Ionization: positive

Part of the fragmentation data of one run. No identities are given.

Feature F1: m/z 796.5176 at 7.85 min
796.516 / 1.00
794.540 / 0.16
794.038 / 0.14
792.555 / 0.13
793.557 / 0.07
133.086 / 0.02
177.113 / 0.02
89.059 / 0.02
221.139 / 0.02
785.527 / 0.01
265.162 / 0.01
786.031 / 0.01
199.126 / 0.01
341.341 / 0.01

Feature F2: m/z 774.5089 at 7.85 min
774.504 / 1.00
772.025 / 0.14
772.527 / 0.12
133.085 / 0.06
177.113 / 0.04
89.060 / 0.04
243.150 / 0.03
221.139 / 0.02
265.166 / 0.02
311.293 / 0.02
763.507 / 0.01
764.017 / 0.01
287.173 / 0.01
312.298 / 0.01

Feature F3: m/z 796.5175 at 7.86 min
796.517 / 1.00
792.553 / 0.17
794.541 / 0.13
794.039 / 0.10
793.556 / 0.09
177.113 / 0.02
133.086 / 0.02
89.060 / 0.02
221.139 / 0.01
786.027 / 0.01
785.522 / 0.01
763.514 / 0.01
117.092 / 0.01
333.185 / 0.01

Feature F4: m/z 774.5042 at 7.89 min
774.503 / 1.00
772.026 / 0.12
772.526 / 0.11
89.059 / 0.03
133.086 / 0.03
221.139 / 0.02
764.010 / 0.01
177.114 / 0.01
741.504 / 0.01
741.997 / 0.01
763.516 / 0.01
341.346 / 0.01
243.148 / 0.01
232.127 / 0.01

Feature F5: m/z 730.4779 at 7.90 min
730.477 / 1.00
728.000 / 0.14
728.500 / 0.12
177.113 / 0.03
133.086 / 0.03
221.138 / 0.02
89.059 / 0.02
243.152 / 0.02
719.489 / 0.02
199.125 / 0.01
719.988 / 0.01
265.164 / 0.01
117.090 / 0.01
604.364 / 0.01

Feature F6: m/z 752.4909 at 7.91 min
752.489 / 1.00
750.515 / 0.11
750.012 / 0.10
748.526 / 0.09
749.527 / 0.07
89.060 / 0.03
133.085 / 0.03
177.112 / 0.02
221.138 / 0.01
243.152 / 0.01
741.998 / 0.01
741.498 / 0.01
719.989 / 0.01
117.090 / 0.01

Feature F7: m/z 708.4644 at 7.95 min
708.464 / 1.00
705.985 / 0.11
706.489 / 0.07
705.501 / 0.03
89.059 / 0.03
133.085 / 0.03
177.112 / 0.02
704.500 / 0.02
221.139 / 0.02
697.468 / 0.02
697.979 / 0.01
675.459 / 0.01
243.153 / 0.01
117.090 / 0.01

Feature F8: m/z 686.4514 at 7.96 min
686.450 / 1.00
683.971 / 0.08
684.473 / 0.05
133.086 / 0.04
89.061 / 0.03
177.112 / 0.02
221.138 / 0.02
675.461 / 0.02
243.153 / 0.02
199.127 / 0.01
341.343 / 0.01
265.162 / 0.01
653.448 / 0.01
102.069 / 0.01

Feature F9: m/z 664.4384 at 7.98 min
664.438 / 1.00
661.959 / 0.07
662.464 / 0.06
133.086 / 0.04
89.059 / 0.03
177.113 / 0.03
661.473 / 0.02
221.139 / 0.02
653.449 / 0.01
653.949 / 0.01
265.169 / 0.01
199.126 / 0.01
117.093 / 0.01
660.478 / 0.01

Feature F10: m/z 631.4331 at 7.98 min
89.060 / 1.00
133.085 / 0.76
232.130 / 0.70
177.112 / 0.64
631.430 / 0.60
210.116 / 0.54
188.105 / 0.54
505.289 / 0.43
628.398 / 0.41
377.216 / 0.39
254.143 / 0.38
358.270 / 0.34
276.157 / 0.31
166.092 / 0.27

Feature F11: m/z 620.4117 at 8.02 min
620.411 / 1.00
617.933 / 0.04
618.438 / 0.03
89.060 / 0.03
133.086 / 0.03
609.419 / 0.02
177.113 / 0.02
221.138 / 0.02
540.003 / 0.01
609.924 / 0.01
243.153 / 0.01
483.283 / 0.01
617.451 / 0.01
166.089 / 0.01

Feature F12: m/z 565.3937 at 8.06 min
133.085 / 1.00
89.059 / 0.92
188.104 / 0.84
210.115 / 0.75
166.090 / 0.71
177.112 / 0.66
232.128 / 0.60
276.154 / 0.50
562.358 / 0.47
562.861 / 0.35
565.396 / 0.34
144.076 / 0.28
336.256 / 0.28
377.214 / 0.25

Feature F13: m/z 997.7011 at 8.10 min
997.701 / 1.00
993.751 / 0.01
994.759 / 0.01

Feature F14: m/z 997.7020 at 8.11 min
997.701 / 1.00
993.743 / 0.01
994.755 / 0.01
133.084 / 0.01

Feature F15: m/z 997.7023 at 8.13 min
997.701 / 1.00
993.746 / 0.01
993.669 / 0.01
994.655 / 0.01
995.673 / 0.01

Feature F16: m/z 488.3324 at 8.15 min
488.332 / 1.00
89.059 / 0.04
133.086 / 0.02
233.113 / 0.01
188.101 / 0.01
177.110 / 0.01
85.103 / 0.01
362.217 / 0.01
221.141 / 0.01
477.848 / 0.01
144.078 / 0.01
166.096 / 0.01

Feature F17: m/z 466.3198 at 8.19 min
466.318 / 1.00
177.111 / 0.06
329.181 / 0.04
89.058 / 0.03
463.433 / 0.03
310.309 / 0.03
190.125 / 0.02
239.151 / 0.02
463.351 / 0.02
175.096 / 0.01
211.174 / 0.01
102.064 / 0.01
123.117 / 0.01
203.064 / 0.01

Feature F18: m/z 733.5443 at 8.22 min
733.544 / 1.00
731.472 / 0.03

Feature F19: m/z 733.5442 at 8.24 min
733.544 / 1.00
731.472 / 0.04

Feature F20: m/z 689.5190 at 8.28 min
689.517 / 1.00
687.491 / 0.01

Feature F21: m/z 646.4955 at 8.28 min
646.495 / 1.00
643.473 / 0.02
644.454 / 0.02

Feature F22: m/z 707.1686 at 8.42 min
707.171 / 1.00
705.507 / 0.75
703.538 / 0.44
704.486 / 0.44
703.494 / 0.39
339.340 / 0.16
130.100 / 0.13
371.101 / 0.13
360.025 / 0.13
225.069 / 0.10
237.135 / 0.10
391.260 / 0.10
354.174 / 0.10
363.040 / 0.10

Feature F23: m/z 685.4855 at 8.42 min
685.488 / 1.00
355.071 / 0.12
683.445 / 0.11
89.058 / 0.09
223.063 / 0.09
225.042 / 0.09
300.059 / 0.08
371.106 / 0.08
445.124 / 0.07
683.519 / 0.07
359.029 / 0.07
299.065 / 0.06
683.189 / 0.06
534.399 / 0.06

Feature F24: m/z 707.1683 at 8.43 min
707.166 / 1.00
705.474 / 0.42
704.480 / 0.39
705.527 / 0.37
704.538 / 0.34
703.507 / 0.28
118.095 / 0.16
423.382 / 0.16
626.906 / 0.16
199.169 / 0.16
388.760 / 0.16
430.364 / 0.15
676.804 / 0.14
223.075 / 0.14

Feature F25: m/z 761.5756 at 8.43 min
761.578 / 1.00
759.554 / 0.17
757.539 / 0.09
233.175 / 0.08
503.298 / 0.07
758.493 / 0.07
759.648 / 0.06
729.544 / 0.06
117.097 / 0.05
175.136 / 0.05
175.117 / 0.05
461.316 / 0.05
759.454 / 0.05
264.177 / 0.04

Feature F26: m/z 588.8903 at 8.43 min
588.886 / 1.00
227.210 / 0.32
586.902 / 0.23
175.130 / 0.20
401.337 / 0.17
331.190 / 0.17
586.402 / 0.17
349.362 / 0.14
326.308 / 0.14
209.122 / 0.14
289.141 / 0.14
396.361 / 0.14
585.414 / 0.14
586.435 / 0.14

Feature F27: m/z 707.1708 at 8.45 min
707.162 / 1.00
703.542 / 0.41
704.494 / 0.26
704.547 / 0.24
705.430 / 0.22
703.473 / 0.21
87.080 / 0.20
705.479 / 0.19
447.289 / 0.16
131.083 / 0.15
371.098 / 0.15
373.104 / 0.13
447.120 / 0.13
653.436 / 0.13

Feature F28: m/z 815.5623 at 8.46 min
815.562 / 1.00
813.572 / 0.21
812.600 / 0.08
813.082 / 0.08
761.551 / 0.07
133.085 / 0.06
768.151 / 0.06
645.467 / 0.05
811.554 / 0.05
811.600 / 0.05
331.724 / 0.05
226.164 / 0.05
487.309 / 0.05
730.512 / 0.05

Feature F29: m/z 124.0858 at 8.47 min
124.087 / 1.00
84.056 / 0.04
84.044 / 0.02
83.062 / 0.02
116.972 / 0.02

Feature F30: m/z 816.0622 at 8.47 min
816.061 / 1.00
813.544 / 0.13
117.091 / 0.09
233.178 / 0.08
813.607 / 0.08
311.298 / 0.07
177.112 / 0.07
108.083 / 0.06
649.437 / 0.06
814.341 / 0.05
812.566 / 0.05
175.132 / 0.05
319.166 / 0.05
562.379 / 0.05
